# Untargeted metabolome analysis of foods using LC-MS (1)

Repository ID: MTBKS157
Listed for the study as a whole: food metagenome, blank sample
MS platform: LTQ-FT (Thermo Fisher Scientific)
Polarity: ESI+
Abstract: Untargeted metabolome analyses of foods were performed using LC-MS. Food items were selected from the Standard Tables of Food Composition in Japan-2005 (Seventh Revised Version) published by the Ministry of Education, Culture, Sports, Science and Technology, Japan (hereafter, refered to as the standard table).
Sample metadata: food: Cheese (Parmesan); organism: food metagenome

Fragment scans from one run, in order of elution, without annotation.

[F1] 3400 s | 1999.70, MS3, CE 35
1983.3914/100,1928.0686/77,1941.2307/68,1991.0681/63,1984.2510/34,1966.1287/28,1972.7766/25,1992.4299/25,
1975.1997/24,1940.2136/18,1989.8713/18,1989.0608/15,1974.4365/14,1919.8208/14,1954.7708/13,1982.4387/13,
1916.4553/13,1985.8938/11,1947.4456/9,1920.9915/9,1878.3127/8,1985.0813/8,1933.6489/8,1965.4128/7,
1960.0608/6,1980.0466/5,1914.5476/5,1996.4309/5

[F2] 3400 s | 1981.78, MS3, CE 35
1968.7720/100,1966.7261/66,1950.3909/40,1976.0718/36,1912.0825/34,1967.6702/32,1911.1228/28,1947.4409/23,
1962.8916/21,1895.7627/18,1897.3833/18,1927.6277/17,1977.5007/15,1951.9050/14,1964.9878/11,1949.2805/11,
1955.6912/9,1848.2139/9,1888.8411/9,1972.5195/9,1826.5305/8,1961.4192/8,1979.6870/8,1865.6267/7,
1844.6899/6,1784.0237/6,1857.9524/6,1879.8875/6

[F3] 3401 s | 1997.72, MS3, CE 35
1969.7546/100,1985.8767/39,1970.9365/21,1909.4460/18,1967.4526/18,1987.8616/12,1986.8289/11,1983.3479/10,
1990.2632/9,1991.2366/8,1994.3406/8,1918.6921/8,1981.3372/7,1803.1860/7,1956.5520/6,1942.1018/6,
1950.3372/6,1952.9375/5,1995.8916/5,1817.4458/5,1949.6509/5,1977.4875/5

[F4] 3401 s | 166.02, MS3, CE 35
120.0424/100,149.1321/10

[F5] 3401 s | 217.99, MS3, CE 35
190.0065/100,123.1926/5

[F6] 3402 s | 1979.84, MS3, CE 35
1965.9412/100,1976.4709/96,1925.1172/90,1964.2615/73,1924.0125/34,1868.5413/34,1973.2375/33,1956.9302/32,
1959.9199/32,1969.9263/27,1977.5193/26,1895.5706/25,1945.9841/22,1951.6951/20,1971.3743/20,1891.7144/19,
1905.6985/19,1934.0308/18,1936.9536/17,1949.4800/12,1962.7244/12,1948.0251/11,1961.9441/11,1907.6951/10,
1942.6685/9,1750.7773/9,1935.1172/8,1833.1648/8

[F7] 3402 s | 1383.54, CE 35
1312.0398/100,1298.2019/37,1290.6489/37,1253.4749/33,1302.8251/29,1275.2112/29,1317.2617/27,1207.1533/27,
1214.2090/25,865.3889/24,1197.4558/23,1310.9235/22,1284.3796/22,1365.9299/19,1022.4248/17,1134.1881/16,
745.4850/14,1151.7710/12,1057.0601/12,686.6610/12,1076.5980/12,1142.3264/11,1274.4154/11,1231.9744/11,
1179.5308/10,779.7189/9,1264.5168/9,1177.2039/9

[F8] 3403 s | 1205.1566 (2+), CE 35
1972.6315/100,1956.5890/66,1981.6663/66,1954.5099/63,1922.0061/60,1996.2947/56,1928.0460/56,1962.6931/46,
1973.4041/45,1965.7592/42,1949.2946/40,1992.1760/38,1872.7748/37,1946.1224/34,1955.3151/29,1921.0271/28,
1943.5945/28,1476.1796/25,1916.9940/24,1293.5529/24,1953.4812/21,1941.5255/20,1160.4553/19,1969.0443/19,
1517.6896/18,1998.4215/17,1261.1158/17,1266.8413/17

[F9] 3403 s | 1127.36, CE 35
1074.2032/100,1025.6974/72,828.9279/69,1093.3557/26,824.4402/21,896.4487/19,1041.2000/18,769.2324/18,
1099.7384/12,827.5721/12,1108.7030/11,427.3375/8,1080.8143/8,1083.6411/8,1112.1906/7,1109.8879/7,
848.0000/6,763.7527/6,906.1304/6,490.0260/4,622.7284/4

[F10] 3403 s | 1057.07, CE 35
986.1475/100,1037.1732/97,824.8196/91,1026.2897/87,1030.2273/71,583.4135/62,908.8827/51,908.1414/42,
899.8881/38,475.4995/38,565.5530/28,940.2097/28,890.7285/27,1040.6658/24,731.7793/22,880.7567/21,
495.3561/19,514.3620/19,474.3210/18,809.4968/18,282.6883/15,763.6664/14,1015.9938/13,965.3900/13,
742.9297/12,453.2380/11,584.0374/11,424.9884/11

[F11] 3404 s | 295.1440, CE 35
267.1350/100,119.9504/29,277.2586/13,250.0993/7

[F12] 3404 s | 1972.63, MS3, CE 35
1941.9468/100,1935.7798/58,1928.4238/56,1968.1423/49,1931.5930/47,1955.3586/47,1939.2834/46,1942.9426/44,
1969.6824/44,1962.7639/41,1963.8215/35,1900.0388/30,1901.8455/28,1891.4890/26,1923.3748/25,1938.1731/24,
1965.6423/22,1909.1279/21,1946.2722/18,1736.3335/18,1934.3293/18,1957.4973/17,1940.3430/17,1930.0549/16,
1950.6199/15,1956.3914/14,1821.6550/14,1885.6877/13

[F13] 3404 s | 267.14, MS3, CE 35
222.2015/100,120.0394/94

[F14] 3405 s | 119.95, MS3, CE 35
103.0875/100,93.0385/58

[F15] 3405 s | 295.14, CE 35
267.1963/100,120.0461/33,250.1402/10,277.1885/8

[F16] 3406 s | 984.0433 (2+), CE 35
886.5856/100,1903.3175/61,1897.2035/48,1964.6281/46,1906.5714/43,1904.9435/41,1885.0677/30,536.4441/30,
887.6510/29,699.5345/28,1910.6642/27,1861.4481/24,680.5049/20,1474.4530/20,1879.6957/20,1959.6555/19,
1945.0656/19,1933.8175/17,1932.0447/16,1936.4568/15,1953.2537/15,1082.5851/14,1120.4142/14,806.5591/14,
1020.9224/13,1919.7434/12,1101.7267/12,941.0028/11

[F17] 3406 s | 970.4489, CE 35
735.3343/100,908.8754/95,940.7063/65,806.5624/53,772.7036/49,925.3032/39,653.8835/32,795.3905/31,
489.2681/28,952.8265/28,701.4295/25,698.4829/24,777.2255/23,826.2728/21,841.3116/19,316.1877/17,
822.8093/17,912.5714/17,491.5916/16,726.4069/16,905.2505/15,829.7023/15,926.5467/14,560.4624/12,
535.3658/11,755.6945/8,840.2604/8,598.7720/8

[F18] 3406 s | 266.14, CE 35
220.0007/100,248.0687/75,165.9849/61

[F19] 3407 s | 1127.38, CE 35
1112.4642/100,968.2806/63,1038.2825/54,944.2798/45,1074.1559/37,989.1700/36,898.7610/33,486.1580/26,
791.1125/24,641.4065/20,760.3303/15,973.8240/12,1113.7319/11,1094.7908/10,875.9365/10,509.7736/8,
962.6443/8,769.3285/8,877.0609/7

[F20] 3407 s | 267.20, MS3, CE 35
222.1070/100,120.0164/90,130.0304/6

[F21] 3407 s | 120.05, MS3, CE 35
80.0011/100

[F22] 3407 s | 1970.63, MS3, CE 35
1944.4275/100,1964.6589/56,1893.8933/37,1946.5095/35,1940.1809/32,1889.6550/26,1898.9036/24,1952.4941/21,
1960.8828/19,1945.1614/18,1962.5090/18,1860.5693/16,1933.5151/15,1948.5842/12,1872.5388/8,1930.2847/8,
1927.3098/8,1866.1392/7,1914.0603/7,1863.1802/7,1886.0654/7,1928.4768/6,1968.5737/5,1885.4463/5,
1855.2288/4

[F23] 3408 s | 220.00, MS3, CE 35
120.0389/100

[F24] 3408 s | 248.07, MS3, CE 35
220.0534/100

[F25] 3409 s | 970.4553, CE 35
726.1276/100,489.3209/60,482.2087/57,560.3496/26,411.1428/24,806.3955/18,735.4058/16,838.3387/14,
698.1369/11,960.7273/11,892.8359/10,772.6764/10,888.0518/8,579.2015/8,616.0726/8,952.2928/8,
554.2785/7,920.5289/7,491.4128/6,872.4688/6,807.4074/5,743.9915/5,609.5192/5,662.9517/5,
736.3224/5,698.7409/4,817.5735/4,680.8874/4

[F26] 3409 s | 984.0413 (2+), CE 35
1955.5458/100,1057.5811/68,910.5577/64,1897.7943/56,1928.3201/42,1926.5070/35,1120.9832/33,1946.0002/32,
909.8024/31,1847.7211/31,1929.9254/24,1967.5886/24,1963.3702/22,811.3701/22,1932.9835/21,1231.8363/20,
1968.4623/19,1051.0984/17,1956.7146/16,1101.8003/16,1923.7458/16,1915.4205/15,1962.1803/15,1133.5129/14,
1232.8895/13,1160.6716/13,960.1729/13,1234.8488/11

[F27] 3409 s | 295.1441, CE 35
267.1436/100,120.0060/33,250.1490/5,277.2080/4

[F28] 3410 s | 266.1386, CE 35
219.9765/100,248.0326/84,166.0891/62,237.1974/8

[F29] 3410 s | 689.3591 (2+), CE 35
838.4727/100,1148.3142/55,540.1124/41,1001.6360/32,377.1145/28,609.5316/11,784.2265/8,623.3001/8,
778.4058/8,278.1141/8,633.1757/7,658.9026/7,744.5449/6,230.2034/6,712.3876/5,667.5607/5,
738.5240/5,1133.2598/4,645.6672/4,766.5573/4

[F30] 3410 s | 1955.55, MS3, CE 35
1930.3770/100,1921.3030/45,1946.1770/42,1938.3835/30,1847.4175/16,1937.4167/14,1949.3572/10,1882.0647/8,
1922.0654/8,1874.3157/8,1914.1406/7,1943.1345/7,1950.3181/6,1893.3167/6,1904.8208/6,1928.0183/5

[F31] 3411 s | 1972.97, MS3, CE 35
1965.4749/100,1961.3442/98,1966.2708/93,1932.2029/71,1964.6936/61,1844.5020/50,1871.5483/29,1970.6311/28,
1946.1816/25,1909.9868/24,1884.4919/21,1836.4946/18,1938.3669/16,1958.6626/14,1903.6545/14,1935.9524/14,
1853.6235/13,1944.4971/13,1920.8459/11,1950.7849/11,1879.6157/10,1940.8918/10,1910.9915/10,1955.1702/9,
1948.2751/9,1868.5801/9,1959.9236/9,1953.7002/8

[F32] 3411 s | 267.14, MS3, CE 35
120.0570/100,222.1838/86,130.1609/5

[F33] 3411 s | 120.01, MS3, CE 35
93.1742/100

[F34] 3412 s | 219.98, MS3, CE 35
119.9634/100

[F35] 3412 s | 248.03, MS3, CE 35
219.9841/100

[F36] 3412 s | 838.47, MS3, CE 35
594.4073/100,609.4255/19,821.4883/13,577.3206/7,706.5042/5

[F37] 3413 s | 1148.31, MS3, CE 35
903.7432/100,455.5723/68

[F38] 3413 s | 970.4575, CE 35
489.3869/100,726.3193/94,482.1583/61,951.5987/38,735.4820/29,560.4344/26,579.2729/26,933.0709/23,
698.0901/18,952.7276/16,806.5131/15,936.3448/12,901.0593/11,659.5674/10,772.5170/10,410.8484/9,
892.8265/9,948.2625/8,915.6249/8,693.6841/7,312.0415/7,887.1632/7,938.3920/7,780.1311/6,
672.4991/6,740.2495/5,542.0905/5,935.7067/5

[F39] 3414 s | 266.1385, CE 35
220.0022/100,247.9994/83,166.0191/65,237.1052/9

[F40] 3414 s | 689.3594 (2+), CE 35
838.4473/100,1148.3479/70,540.1120/37,1001.6242/31,377.0683/20,609.4176/12,278.1049/9,664.7844/8,
230.1494/7,764.3862/7,594.5042/6,783.7654/6,778.4649/6,679.7508/6,781.6213/5,629.9703/5,
728.7416/4,741.6123/4,678.9938/4,772.4620/4

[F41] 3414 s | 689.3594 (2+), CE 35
838.4590/100,1148.3398/52,540.1322/48,377.0297/27,1001.5944/25,839.5928/21,609.4642/10,1149.4054/10,
761.5726/8,784.3741/8,594.5500/7,541.1425/7,230.0804/7,741.4084/6,512.0673/6,278.2284/5,
821.4540/5,793.1871/4,783.7086/4,550.9973/4

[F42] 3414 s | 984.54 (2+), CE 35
1934.4630/100,1956.8973/96,1936.2096/82,1961.6818/68,1875.4393/50,1948.9573/47,1952.8839/44,1951.7679/39,
966.7501/32,1058.0579/32,1165.4492/30,1118.7346/25,1899.9080/24,910.1390/24,1966.6049/24,1927.3693/23,
1955.1420/22,956.4561/21,824.6665/20,1930.4493/18,1017.4449/17,731.4795/16,807.7219/16,908.3527/15,
885.7974/14,948.7732/14,1776.7644/14,1057.4357/13

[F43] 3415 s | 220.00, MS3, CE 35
119.9882/100

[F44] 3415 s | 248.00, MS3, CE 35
219.9965/100

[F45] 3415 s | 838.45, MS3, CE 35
594.5013/100,609.5999/35,821.5095/24,365.2377/14,577.3847/11,593.8434/9

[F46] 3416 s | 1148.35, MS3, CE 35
758.2085/100,629.3887/99,1006.5046/80,904.7810/46,977.3472/30,1120.6063/26

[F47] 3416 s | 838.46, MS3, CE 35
594.3822/100,609.4511/39,821.5554/29,365.2036/14,337.0208/8,577.5247/6,576.7071/5

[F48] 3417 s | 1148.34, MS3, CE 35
1038.2139/100,530.6183/39,867.7739/22

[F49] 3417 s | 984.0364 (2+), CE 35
1057.6118/100,910.5048/99,909.5957/42,811.3418/20,1933.1246/20,1960.6379/17,1156.5325/15,908.6031/13,
900.6052/13,1492.4930/10,1903.5056/10,1901.4291/8,1959.8824/7,892.5616/7,1920.4724/7,1934.5172/6,
1892.6742/6,1913.6913/6,965.1594/6,475.2344/5,1154.7546/5,516.3273/5,1930.2932/5,934.7194/5,
944.2853/5,1142.5286/4,1066.0491/4,1940.4686/4

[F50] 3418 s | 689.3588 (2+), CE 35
838.4731/100,1148.4910/62,540.0965/47,1001.6660/36,679.9144/26,377.2296/21,1147.8440/9,230.1911/9,
884.3669/8,278.1446/8,851.5157/8,775.8839/7,645.2075/7,722.6262/7,664.7300/6,829.6179/6,
609.5403/6,784.4133/6,550.9598/5,783.4800/5,671.5356/5,672.4644/5,780.6878/4,772.3771/4,
855.2626/4

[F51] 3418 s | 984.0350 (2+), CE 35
1911.3658/100,1852.5256/78,1960.3214/66,1917.7416/60,1962.8417/44,1945.2225/41,1890.6527/28,1961.6116/26,
1910.5094/23,1905.4562/22,1927.9725/21,1101.2936/20,1965.9265/19,870.5719/18,1863.7123/18,1956.4591/18,
1321.9574/18,1884.4493/18,1918.7234/17,1968.3505/16,1784.8972/14,1967.3502/14,1963.4635/12,1942.4943/12,
1932.1007/12,1883.6969/11,1008.9836/10,1207.2103/10
